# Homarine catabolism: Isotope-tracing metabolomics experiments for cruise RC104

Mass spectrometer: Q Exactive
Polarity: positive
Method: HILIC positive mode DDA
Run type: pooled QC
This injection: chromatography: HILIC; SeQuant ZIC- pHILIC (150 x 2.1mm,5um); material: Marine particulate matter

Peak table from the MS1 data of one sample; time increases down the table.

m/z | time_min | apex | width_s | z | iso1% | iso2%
124.0437 | 0.66 | 1.1e4 | 48 | - | - | -
144.9274 | 1.08 | 5.4e4 | 28 | - | - | -
94.5470 | 1.14 | 1.3e4 | 18 | - | - | -
500.3792 | 1.28 | 8.5e3 | 15 | - | - | -
473.2646 | 1.31 | 1.1e4 | 20 | - | - | -
432.2378 | 1.33 | 6.4e4 | 30 | 1 | 28 | -
460.2687 | 1.33 | 4.5e4 | 22 | - | - | -
335.0102 | 1.33 | 1.3e4 | 15 | - | - | -
640.3173 | 1.33 | 1.1e4 | 22 | - | - | -
522.2940 | 1.36 | 1.7e4 | 24 | - | - | -
243.6844 | 1.36 | 1.5e4 | 27 | - | - | -
684.3431 | 1.36 | 9.2e3 | 20 | - | - | -
415.2110 | 1.38 | 3.1e4 | 37 | 1 | 28 | -
442.3372 | 1.38 | 1.8e4 | 25 | 1 | 35 | -
404.1945 | 1.38 | 8.4e3 | 8 | - | - | -
461.2722 | 1.41 | 1.5e4 | 22 | - | - | -
301.2158 | 1.43 | 2.6e4 | 19 | - | - | -
464.2520 | 1.43 | 2.6e4 | 19 | 1 | 20 | -
364.2842 | 1.43 | 2.1e4 | 19 | - | - | -
362.2686 | 1.43 | 1.5e4 | 18 | - | - | -
479.2679 | 1.43 | 9.5e3 | 10 | - | - | -
515.2890 | 1.46 | 2.9e4 | 30 | - | - | -
406.2102 | 1.46 | 2.4e4 | 15 | - | - | -
354.2846 | 1.46 | 2.3e4 | 14 | - | - | -
406.2948 | 1.46 | 2.2e4 | 24 | 1 | 38 | -
404.2791 | 1.46 | 1.4e4 | 15 | - | - | -
409.2257 | 1.46 | 1.3e4 | 24 | - | - | -
293.1905 | 1.46 | 1.0e4 | 15 | - | - | -
586.2702 | 1.46 | 8.8e3 | 12 | - | - | -
470.2595 | 1.46 | 8.5e3 | 7 | - | - | -
314.2686 | 1.48 | 3.7e4 | 22 | - | - | -
334.2373 | 1.48 | 2.8e4 | 21 | - | - | -
422.2897 | 1.48 | 2.0e4 | 21 | - | - | -
341.2107 | 1.48 | 1.5e4 | 21 | - | - | -
367.2686 | 1.48 | 1.4e4 | 22 | - | - | -
479.2993 | 1.48 | 1.4e4 | 16 | - | - | -
456.2233 | 1.48 | 1.1e4 | 16 | - | - | -
318.2425 | 1.48 | 9.2e3 | 8 | - | - | -
336.2529 | 1.51 | 6.4e4 | 15 | 1 | 24 | -
269.2108 | 1.51 | 3.6e4 | 25 | - | - | -
478.2644 | 1.51 | 3.1e4 | 35 | - | - | -
325.2155 | 1.51 | 1.3e4 | 18 | - | - | -
321.2420 | 1.51 | 1.2e4 | 14 | - | - | -
540.3012 | 1.51 | 9.4e3 | 19 | - | - | -
420.2741 | 1.51 | 8.6e3 | 15 | - | - | -
408.2224 | 1.53 | 6.0e4 | 31 | - | - | -
364.1962 | 1.53 | 6.0e4 | 30 | 1 | 17 | -
384.2952 | 1.53 | 5.7e4 | 30 | 1 | 23 | -
324.2165 | 1.53 | 5.6e4 | 30 | - | - | -
275.2003 | 1.53 | 5.5e4 | 22 | 1 | 23 | -
308.2216 | 1.53 | 5.1e4 | 19 | - | - | -
265.1796 | 1.53 | 3.8e4 | 22 | - | - | -
393.1945 | 1.53 | 3.2e4 | 31 | - | - | -
338.2686 | 1.53 | 2.8e4 | 15 | - | - | -
366.2270 | 1.53 | 2.6e4 | 31 | - | - | -
312.2529 | 1.53 | 2.4e4 | 19 | - | - | -
356.2790 | 1.53 | 2.1e4 | 24 | - | - | -
325.2367 | 1.53 | 2.1e4 | 30 | - | - | -
251.2003 | 1.53 | 1.9e4 | 25 | - | - | -
277.2159 | 1.53 | 8.6e3 | 8 | - | - | -
217.1221 | 1.53 | 8.1e3 | 12 | - | - | -
317.2107 | 1.56 | 6.2e4 | 37 | 1 | 23 | -
291.1951 | 1.56 | 5.9e4 | 25 | 1 | 21 | -
247.1690 | 1.56 | 5.9e4 | 19 | - | - | -
348.2013 | 1.56 | 4.4e4 | 28 | - | - | -
333.2056 | 1.56 | 4.0e4 | 28 | 1 | 24 | -
310.2372 | 1.56 | 3.6e4 | 19 | - | - | -
267.1952 | 1.56 | 3.3e4 | 25 | - | - | -
249.1846 | 1.56 | 3.0e4 | 21 | - | - | -
117.0700 | 1.56 | 2.5e4 | 32 | - | - | -
119.0857 | 1.56 | 2.2e4 | 44 | - | - | -
296.2428 | 1.56 | 2.2e4 | 21 | - | - | -
357.2031 | 1.56 | 2.0e4 | 24 | - | - | -
421.2573 | 1.56 | 1.9e4 | 16 | - | - | -
158.1538 | 1.56 | 1.7e4 | 25 | - | - | -
266.1959 | 1.56 | 1.4e4 | 21 | - | - | -
356.2427 | 1.56 | 1.3e4 | 24 | - | - | -
189.1272 | 1.56 | 1.2e4 | 23 | - | - | -
394.2584 | 1.58 | 5.2e4 | 28 | - | - | -
324.2376 | 1.58 | 4.4e4 | 26 | - | - | -
330.2634 | 1.58 | 4.2e4 | 24 | - | - | -
338.1442 | 1.58 | 2.6e4 | 15 | - | - | -
396.2224 | 1.58 | 2.5e4 | 29 | - | - | -
305.1745 | 1.58 | 2.2e4 | 26 | - | - | -
338.2168 | 1.58 | 2.0e4 | 36 | - | - | -
370.2948 | 1.58 | 2.0e4 | 25 | - | - | -
408.2379 | 1.58 | 1.7e4 | 25 | - | - | -
129.0699 | 1.58 | 1.6e4 | 31 | - | - | -
159.1167 | 1.58 | 1.4e4 | 32 | - | - | -
406.2431 | 1.58 | 1.3e4 | 22 | - | - | -
307.2264 | 1.58 | 1.3e4 | 18 | - | - | -
373.1983 | 1.58 | 1.1e4 | 15 | - | - | -
249.2058 | 1.58 | 1.1e4 | 15 | - | - | -
305.1592 | 1.58 | 1.1e4 | 13 | - | - | -
157.1011 | 1.58 | 9.3e3 | 10 | - | - | -
326.2533 | 1.61 | 5.9e4 | 24 | 1 | 15 | 71
410.2016 | 1.61 | 4.6e4 | 20 | - | - | -
243.1827 | 1.61 | 4.3e4 | 36 | - | - | -
302.2322 | 1.61 | 3.6e4 | 19 | - | - | -
304.1751 | 1.61 | 3.1e4 | 32 | - | - | -
350.2320 | 1.61 | 3.1e4 | 24 | - | - | -
586.3067 | 1.61 | 2.2e4 | 28 | - | - | -
113.0599 | 1.61 | 2.0e4 | 28 | - | - | -
310.1856 | 1.61 | 2.0e4 | 27 | - | - | -
376.2479 | 1.61 | 1.9e4 | 31 | - | - | -
308.2063 | 1.61 | 1.7e4 | 29 | - | - | -
434.2391 | 1.61 | 1.7e4 | 29 | - | - | -
145.1011 | 1.61 | 1.4e4 | 30 | - | - | -
239.0887 | 1.61 | 1.4e4 | 9 | - | - | -
268.2115 | 1.61 | 1.3e4 | 10 | - | - | -
277.1796 | 1.61 | 1.1e4 | 22 | - | - | -
255.1740 | 1.61 | 1.0e4 | 16 | - | - | -
398.2379 | 1.61 | 1.0e4 | 19 | - | - | -
268.1751 | 1.61 | 1.0e4 | 9 | - | - | -
368.2427 | 1.63 | 6.1e4 | 29 | 1 | 24 | -
473.1990 | 1.63 | 4.4e4 | 17 | - | - | -
211.0963 | 1.63 | 2.9e4 | 22 | - | - | -
293.2107 | 1.63 | 2.5e4 | 24 | - | - | -
366.1755 | 1.63 | 2.4e4 | 20 | - | - | -
276.1439 | 1.63 | 2.1e4 | 29 | - | - | -
345.1514 | 1.63 | 1.7e4 | 13 | - | - | -
388.2358 | 1.63 | 1.7e4 | 19 | - | - | -
364.2324 | 1.63 | 1.6e4 | 28 | - | - | -
219.1377 | 1.63 | 1.6e4 | 24 | - | - | -
101.0600 | 1.63 | 1.5e4 | 37 | - | - | -
344.2098 | 1.63 | 1.4e4 | 9 | - | - | -
538.2856 | 1.63 | 1.4e4 | 29 | - | - | -
335.2212 | 1.63 | 1.4e4 | 31 | - | - | -
402.2694 | 1.63 | 1.2e4 | 18 | - | - | -
309.2056 | 1.63 | 1.2e4 | 33 | - | - | -
327.1410 | 1.63 | 1.2e4 | 13 | - | - | -
239.1275 | 1.63 | 1.2e4 | 26 | - | - | -
207.1590 | 1.63 | 1.2e4 | 10 | - | - | -
432.2619 | 1.63 | 1.1e4 | 12 | - | - | -
398.2533 | 1.63 | 1.0e4 | 18 | - | - | -
432.2046 | 1.63 | 9.9e3 | 9 | - | - | -
115.0544 | 1.63 | 9.8e3 | 21 | - | - | -
370.2067 | 1.66 | 5.9e4 | 20 | - | - | -
111.0443 | 1.66 | 4.2e4 | 25 | - | - | -
410.2532 | 1.66 | 3.2e4 | 31 | - | - | -
331.1901 | 1.66 | 2.9e4 | 31 | - | - | -
451.2169 | 1.66 | 2.8e4 | 18 | - | - | -
433.2065 | 1.66 | 2.7e4 | 18 | - | - | -
287.1640 | 1.66 | 2.3e4 | 25 | - | - | -
382.2219 | 1.66 | 2.1e4 | 35 | - | - | -
223.0963 | 1.66 | 1.8e4 | 58 | - | - | -
259.1690 | 1.66 | 1.5e4 | 35 | - | - | -
297.1845 | 1.66 | 1.4e4 | 19 | - | - | -
222.1333 | 1.66 | 1.4e4 | 22 | - | - | -
510.2542 | 1.66 | 1.3e4 | 19 | - | - | -
395.2617 | 1.66 | 1.3e4 | 22 | - | - | -
338.1955 | 1.66 | 1.3e4 | 12 | - | - | -
143.0854 | 1.66 | 1.1e4 | 16 | - | - | -
312.1802 | 1.66 | 9.6e3 | 7 | - | - | -
155.0701 | 1.68 | 6.4e4 | 25 | - | - | -
91.0547 | 1.68 | 5.8e4 | 60 | - | - | -
298.2009 | 1.68 | 5.3e4 | 20 | - | - | -
261.1330 | 1.68 | 5.2e4 | 19 | - | - | -
452.2485 | 1.68 | 4.3e4 | 19 | - | - | -
245.1533 | 1.68 | 4.2e4 | 29 | - | - | -
300.2166 | 1.68 | 4.0e4 | 19 | - | - | -
271.1689 | 1.68 | 3.5e4 | 27 | - | - | -
358.2430 | 1.68 | 3.3e4 | 22 | - | - | -
552.3011 | 1.68 | 2.7e4 | 28 | - | - | -
307.1901 | 1.68 | 2.4e4 | 25 | - | - | -
131.0855 | 1.68 | 2.2e4 | 37 | - | - | -
524.2700 | 1.68 | 2.1e4 | 34 | - | - | -
254.1594 | 1.68 | 2.1e4 | 24 | - | - | -
306.1907 | 1.68 | 2.1e4 | 49 | - | - | -
223.1326 | 1.68 | 1.9e4 | 34 | - | - | -
392.2427 | 1.68 | 1.8e4 | 34 | - | - | -
231.1377 | 1.68 | 1.7e4 | 25 | - | - | -
424.3052 | 1.68 | 1.6e4 | 25 | - | - | -
356.1910 | 1.68 | 1.6e4 | 25 | - | - | -
438.2847 | 1.68 | 1.6e4 | 28 | - | - | -
298.1855 | 1.68 | 1.6e4 | 22 | - | - | -
328.2113 | 1.68 | 1.5e4 | 40 | - | - | -
211.1327 | 1.68 | 1.5e4 | 29 | - | - | -
208.1541 | 1.68 | 1.4e4 | 7 | - | - | -
506.2593 | 1.68 | 1.4e4 | 16 | - | - | -
207.1378 | 1.68 | 1.4e4 | 28 | - | - | -
494.2592 | 1.68 | 1.4e4 | 31 | - | - | -
347.1845 | 1.68 | 1.4e4 | 41 | - | - | -
175.1116 | 1.68 | 1.4e4 | 33 | - | - | -
215.0891 | 1.68 | 1.2e4 | 55 | - | - | -
237.1482 | 1.68 | 1.1e4 | 20 | - | - | -
468.2117 | 1.68 | 1.1e4 | 9 | - | - | -
107.0494 | 1.68 | 1.1e4 | 12 | - | - | -
303.1567 | 1.68 | 1.0e4 | 12 | - | - | -
380.2426 | 1.68 | 9.5e3 | 26 | - | - | -
229.1068 | 1.70 | 5.6e4 | 26 | - | - | -
240.1442 | 1.70 | 5.1e4 | 25 | - | - | -
253.1642 | 1.70 | 3.5e4 | 21 | - | - | -
290.1594 | 1.70 | 3.2e4 | 26 | - | - | -
311.2213 | 1.70 | 2.8e4 | 20 | - | - | -
424.2173 | 1.70 | 2.8e4 | 22 | - | - | -
105.0702 | 1.70 | 2.6e4 | 37 | - | - | -
380.2274 | 1.70 | 1.9e4 | 29 | - | - | -
274.2009 | 1.70 | 1.9e4 | 28 | - | - | -
322.1492 | 1.70 | 1.8e4 | 25 | - | - | -
480.2435 | 1.70 | 1.7e4 | 32 | - | - | -
290.1957 | 1.70 | 1.7e4 | 51 | - | - | -
135.0804 | 1.70 | 1.6e4 | 48 | - | - | -
115.0755 | 1.70 | 1.5e4 | 28 | - | - | -
295.1942 | 1.70 | 1.4e4 | 12 | - | - | -
281.1744 | 1.70 | 1.4e4 | 22 | - | - | -
378.2118 | 1.70 | 1.4e4 | 40 | - | - | -
354.2270 | 1.70 | 1.3e4 | 22 | - | - | -
216.1956 | 1.70 | 1.3e4 | 23 | - | - | -
310.2301 | 1.70 | 1.3e4 | 21 | - | - | -
364.2115 | 1.70 | 1.3e4 | 22 | - | - | -
512.2700 | 1.70 | 1.2e4 | 19 | - | - | -
436.2538 | 1.70 | 1.2e4 | 22 | - | - | -
498.2808 | 1.70 | 1.2e4 | 12 | - | - | -
342.2483 | 1.70 | 9.0e3 | 9 | - | - | -
412.2688 | 1.73 | 4.7e4 | 47 | - | - | -
292.1750 | 1.73 | 3.3e4 | 25 | - | - | -
183.1014 | 1.73 | 3.0e4 | 31 | - | - | -
350.1805 | 1.73 | 2.5e4 | 26 | - | - | -
280.1752 | 1.73 | 2.2e4 | 31 | - | - | -
233.1534 | 1.73 | 2.0e4 | 28 | - | - | -
249.1482 | 1.73 | 1.9e4 | 29 | - | - | -
416.2486 | 1.73 | 1.9e4 | 25 | - | - | -
133.1011 | 1.73 | 1.9e4 | 35 | - | - | -
179.1065 | 1.73 | 1.8e4 | 29 | - | - | -
200.1643 | 1.73 | 1.7e4 | 28 | - | - | -
478.2278 | 1.73 | 1.6e4 | 19 | - | - | -
177.1272 | 1.73 | 1.6e4 | 33 | - | - | -
163.0752 | 1.73 | 1.5e4 | 33 | - | - | -
205.1222 | 1.73 | 1.4e4 | 32 | - | - | -
149.1172 | 1.73 | 1.4e4 | 7 | - | - | -
326.1958 | 1.73 | 1.4e4 | 29 | - | - | -
318.2272 | 1.73 | 1.3e4 | 29 | - | - | -
420.2222 | 1.73 | 1.2e4 | 28 | - | - | -
135.1168 | 1.73 | 1.2e4 | 26 | - | - | -
346.2219 | 1.73 | 1.1e4 | 51 | - | - | -
213.1119 | 1.73 | 1.1e4 | 35 | - | - | -
284.1852 | 1.73 | 1.1e4 | 50 | - | - | -
460.2757 | 1.75 | 4.3e4 | 24 | - | - | -
384.2376 | 1.75 | 4.0e4 | 37 | - | - | -
321.1540 | 1.75 | 4.0e4 | 16 | - | - | -
372.2224 | 1.75 | 3.5e4 | 17 | - | - | -
279.1588 | 1.75 | 3.4e4 | 27 | - | - | -
303.1435 | 1.75 | 2.8e4 | 31 | - | - | -
197.1171 | 1.75 | 2.5e4 | 32 | - | - | -
330.2270 | 1.75 | 2.4e4 | 24 | - | - | -
165.0909 | 1.75 | 2.2e4 | 37 | - | - | -
121.1013 | 1.75 | 2.0e4 | 45 | - | - | -
312.2165 | 1.75 | 1.9e4 | 27 | - | - | -
349.2000 | 1.75 | 1.7e4 | 47 | - | - | -
100.0477 | 1.75 | 1.6e4 | 24 | - | - | -
149.0596 | 1.75 | 1.5e4 | 19 | - | - | -
209.1170 | 1.75 | 1.5e4 | 42 | - | - | -
191.1065 | 1.75 | 1.5e4 | 30 | - | - | -
436.2173 | 1.75 | 1.5e4 | 59 | - | - | -
147.1167 | 1.75 | 1.4e4 | 15 | - | - | -
382.2068 | 1.75 | 1.3e4 | 29 | - | - | -
225.1483 | 1.75 | 1.2e4 | 9 | - | - | -
309.1730 | 1.75 | 1.1e4 | 18 | - | - | -
328.1962 | 1.78 | 5.6e4 | 18 | - | - | -
226.1646 | 1.78 | 4.8e4 | 16 | - | - | -
366.2118 | 1.78 | 4.4e4 | 19 | - | - | -
340.2114 | 1.78 | 2.4e4 | 34 | - | - | -
109.0650 | 1.78 | 2.0e4 | 57 | - | - | -
441.3430 | 1.78 | 1.5e4 | 21 | - | - | -
304.2114 | 1.78 | 1.2e4 | 13 | - | - | -
229.1433 | 1.78 | 1.1e4 | 21 | - | - | -
210.1698 | 1.80 | 4.2e4 | 21 | - | - | -
336.2012 | 1.80 | 1.9e4 | 34 | - | - | -
261.1483 | 1.80 | 1.9e4 | 22 | - | - | -
371.1823 | 1.80 | 1.4e4 | 21 | - | - | -
390.1754 | 1.80 | 1.2e4 | 15 | - | - | -
380.1910 | 1.80 | 1.0e4 | 18 | - | - | -
418.2461 | 1.80 | 1.0e4 | 10 | - | - | -
193.1433 | 1.82 | 5.8e4 | 19 | - | - | -
388.2536 | 1.82 | 5.8e4 | 22 | - | - | -
308.1700 | 1.82 | 5.4e4 | 16 | - | - | -
422.2379 | 1.82 | 3.3e4 | 21 | - | - | -
394.2066 | 1.82 | 2.8e4 | 41 | - | - | -
123.0805 | 1.82 | 2.6e4 | 37 | - | - | -
432.2800 | 1.82 | 2.5e4 | 22 | - | - | -
182.1385 | 1.82 | 2.4e4 | 13 | - | - | -
187.0963 | 1.82 | 2.4e4 | 22 | - | - | -
196.1694 | 1.82 | 2.4e4 | 35 | - | - | -
482.2593 | 1.82 | 2.4e4 | 21 | - | - | -
246.2425 | 1.82 | 2.1e4 | 31 | - | - | -
291.1433 | 1.82 | 2.1e4 | 18 | - | - | -
217.1908 | 1.82 | 1.9e4 | 34 | - | - | -
358.2582 | 1.82 | 1.5e4 | 31 | - | - | -
163.1116 | 1.82 | 1.5e4 | 26 | - | - | -
354.1754 | 1.82 | 1.4e4 | 22 | - | - | -
123.1169 | 1.82 | 1.4e4 | 48 | - | - | -
424.1844 | 1.82 | 1.3e4 | 7 | - | - | -
227.1276 | 1.82 | 1.3e4 | 23 | - | - | -
418.2066 | 1.82 | 1.1e4 | 21 | - | - | -
387.1760 | 1.82 | 1.1e4 | 10 | - | - | -
165.1120 | 1.85 | 3.4e4 | 10 | - | - | -
354.2118 | 1.85 | 2.5e4 | 34 | - | - | -
327.2009 | 1.85 | 2.1e4 | 19 | - | - | -
153.0909 | 1.85 | 2.1e4 | 60 | - | - | -
426.2480 | 1.85 | 1.7e4 | 49 | - | - | -
524.2335 | 1.85 | 1.6e4 | 15 | - | - | -
171.1377 | 1.85 | 1.6e4 | 33 | - | - | -
221.1696 | 1.85 | 1.6e4 | 42 | - | - | -
186.1487 | 1.85 | 1.6e4 | 36 | - | - | -
398.2169 | 1.85 | 1.5e4 | 42 | - | - | -
169.1222 | 1.85 | 1.4e4 | 32 | - | - | -
250.1646 | 1.85 | 1.2e4 | 18 | - | - | -
192.1746 | 1.85 | 1.1e4 | 30 | - | - | -
195.1378 | 1.85 | 1.1e4 | 21 | - | - | -
340.2325 | 1.85 | 1.0e4 | 12 | - | - | -
328.2590 | 1.87 | 5.5e4 | 21 | - | - | -
326.1805 | 1.87 | 2.9e4 | 22 | - | - | -
312.2013 | 1.87 | 2.2e4 | 16 | - | - | -
314.1957 | 1.87 | 2.1e4 | 29 | - | - | -
356.2062 | 1.87 | 1.7e4 | 56 | - | - | -
151.1116 | 1.87 | 1.2e4 | 18 | - | - | -
117.0547 | 1.90 | 5.4e4 | 21 | - | - | -
181.1221 | 1.90 | 1.9e4 | 42 | - | - | -
454.2279 | 1.90 | 1.7e4 | 19 | - | - | -
375.2136 | 1.92 | 3.1e4 | 22 | - | - | -
328.2326 | 1.92 | 1.3e4 | 21 | - | - | -
199.1803 | 1.92 | 1.2e4 | 15 | - | - | -
268.1750 | 1.92 | 1.2e4 | 16 | - | - | -
141.0908 | 1.92 | 1.1e4 | 26 | - | - | -
218.2112 | 1.95 | 5.7e4 | 32 | - | - | -
342.2270 | 1.95 | 5.3e4 | 35 | 1 | 16 | -
233.1017 | 1.95 | 2.7e4 | 19 | - | - | -
187.1439 | 1.95 | 2.6e4 | 36 | - | - | -
276.1804 | 1.95 | 1.9e4 | 32 | - | - | -
231.0060 | 1.95 | 1.9e4 | 22 | - | - | -
532.2959 | 1.95 | 1.5e4 | 15 | - | - | -
320.2063 | 1.95 | 1.1e4 | 23 | - | - | -
215.1276 | 1.95 | 9.9e3 | 23 | - | - | -
440.2121 | 1.95 | 9.5e3 | 17 | - | - | -
109.1014 | 1.97 | 5.0e4 | 39 | - | - | -
296.1700 | 1.97 | 4.9e4 | 37 | - | - | -
223.1174 | 1.97 | 3.4e4 | 28 | - | - | -
348.1647 | 1.97 | 3.0e4 | 19 | - | - | -
107.0858 | 1.97 | 2.4e4 | 56 | - | - | -
143.1065 | 1.97 | 1.7e4 | 19 | - | - | -
215.9782 | 1.97 | 1.6e4 | 26 | - | - | -
268.1387 | 1.97 | 1.4e4 | 16 | - | - | -
125.0597 | 1.97 | 1.3e4 | 10 | - | - | -
295.1574 | 1.97 | 1.3e4 | 10 | - | - | -
624.3217 | 1.97 | 1.0e4 | 7 | - | - | -
371.2616 | 2.00 | 2.4e4 | 26 | - | - | -
174.1487 | 2.00 | 2.3e4 | 23 | - | - | -
260.1853 | 2.00 | 2.2e4 | 25 | - | - | -
300.1801 | 2.00 | 1.7e4 | 35 | - | - | -
180.1745 | 2.00 | 1.6e4 | 9 | - | - | -
302.2433 | 2.00 | 1.2e4 | 7 | - | - | -
352.1597 | 2.00 | 9.3e3 | 12 | - | - | -
167.1065 | 2.02 | 5.5e4 | 26 | - | - | -
376.1961 | 2.02 | 3.9e4 | 20 | - | - | -
279.1699 | 2.02 | 3.6e4 | 23 | - | - | -
185.1170 | 2.02 | 2.7e4 | 26 | - | - | -
251.1307 | 2.02 | 1.8e4 | 13 | - | - | -
596.2909 | 2.02 | 1.7e4 | 16 | - | - | -
679.5111 | 2.02 | 1.3e4 | 29 | - | - | -
534.2904 | 2.02 | 1.0e4 | 22 | - | - | -
124.1121 | 2.02 | 1.0e4 | 15 | - | - | -
512.2336 | 2.02 | 8.5e3 | 13 | - | - | -
372.2740 | 2.05 | 5.2e4 | 20 | 1 | 26 | -
334.1855 | 2.05 | 2.7e4 | 23 | - | - | -
248.1853 | 2.05 | 2.7e4 | 25 | - | - | -
442.3271 | 2.05 | 1.2e4 | 12 | - | - | -
329.2430 | 2.07 | 4.8e4 | 16 | 1 | 23 | -
135.1015 | 2.07 | 3.7e4 | 24 | - | - | -
116.1071 | 2.07 | 1.7e4 | 35 | - | - | -
152.1280 | 2.10 | 4.3e4 | 20 | - | - | -
191.0912 | 2.10 | 2.8e4 | 17 | - | - | -
184.1695 | 2.10 | 2.5e4 | 49 | - | - | -
140.1068 | 2.10 | 1.3e4 | 30 | - | - | -
107.0494 | 2.10 | 1.1e4 | 22 | - | - | -
214.1799 | 2.10 | 1.1e4 | 25 | - | - | -
271.1173 | 2.10 | 1.1e4 | 10 | - | - | -
141.1133 | 2.10 | 8.9e3 | 16 | - | - | -
263.1421 | 2.12 | 2.5e4 | 17 | - | - | -
226.1283 | 2.12 | 2.2e4 | 16 | - | - | -
272.1853 | 2.12 | 2.0e4 | 54 | - | - | -
102.0341 | 2.12 | 1.5e4 | 29 | - | - | -
362.1804 | 2.12 | 1.5e4 | 16 | - | - | -
220.1541 | 2.12 | 1.5e4 | 19 | - | - | -
221.1169 | 2.12 | 1.2e4 | 21 | - | - | -
316.2226 | 2.12 | 1.2e4 | 18 | - | - | -
239.1275 | 2.12 | 1.2e4 | 16 | - | - | -
286.2008 | 2.12 | 1.1e4 | 6 | - | - | -
566.4271 | 2.14 | 6.8e4 | 27 | 1 | 36 | -
284.2061 | 2.14 | 2.7e4 | 19 | - | - | -
160.1330 | 2.14 | 2.5e4 | 17 | - | - | -
442.2278 | 2.14 | 1.9e4 | 23 | - | - | -
155.1177 | 2.14 | 1.8e4 | 29 | - | - | -
157.1334 | 2.14 | 1.6e4 | 14 | - | - | -
469.3380 | 2.14 | 1.6e4 | 28 | - | - | -
252.9902 | 2.14 | 1.4e4 | 16 | - | - | -
413.2722 | 2.14 | 1.4e4 | 41 | - | - | -
229.1908 | 2.14 | 1.2e4 | 10 | - | - | -
94.5471 | 2.14 | 1.1e4 | 21 | - | - | -
286.1645 | 2.14 | 1.1e4 | 22 | - | - | -
